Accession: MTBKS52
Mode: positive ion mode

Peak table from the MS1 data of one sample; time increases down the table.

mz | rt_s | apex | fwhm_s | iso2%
105.038 | 263 | 5.2e1 | 4 | -
755.128 | 264 | 7.6e1 | 5 | -
771.157 | 264 | 6.7e1 | 3 | -
516.260 | 264 | 2.2e1 | 4 | -
1381.253 | 264 | 5.3e1 | 2 | -
663.078 | 264 | 3.6e1 | 4 | -
625.712 | 265 | 5.0e1 | 3 | -
647.115 | 265 | 7.8e1 | 4 | -
840.054 | 265 | 5.6e1 | 4 | -
1249.235 | 265 | 3.7e1 | 3 | -
1467.163 | 265 | 2.2e1 | 3 | -
1302.158 | 266 | 8.6e1 | 3 | -
801.131 | 266 | 7.9e1 | 3 | -
841.067 | 266 | 6.4e1 | 4 | -
809.130 | 266 | 4.3e1 | 5 | -
803.137 | 266 | 2.7e1 | 8 | -
785.130 | 266 | 4.9e1 | 5 | -
559.022 | 266 | 2.2e1 | 4 | -
804.370 | 267 | 5.2e1 | 2 | -
141.961 | 267 | 3.1e1 | 5 | -
804.024 | 268 | 3.4e1 | 4 | -
804.706 | 268 | 3.0e1 | 4 | -
177.053 | 268 | 1.7e1 | 8 | -
197.112 | 268 | 2.5e1 | 3 | -
155.036 | 268 | 2.1e1 | 4 | -
566.110 | 269 | 2.6e1 | 5 | -
496.186 | 269 | 6.1e1 | 3 | -
736.686 | 269 | 6.0e1 | 3 | -
211.097 | 269 | 1.6e1 | 5 | -
186.955 | 270 | 2.5e1 | 4 | -
804.354 | 270 | 2.0e1 | 3 | -
514.868 | 270 | 3.6e1 | 3 | -
158.004 | 270 | 3.0e1 | 4 | -
593.107 | 271 | 7.3e1 | 6 | -
682.089 | 271 | 6.1e1 | 4 | -
777.029 | 271 | 2.6e1 | 3 | -
565.124 | 272 | 7.3e1 | 4 | -
102.020 | 273 | 1.6e1 | 17 | -
128.954 | 274 | 4.5e1 | 16 | -
565.113 | 274 | 3.5e1 | 5 | -
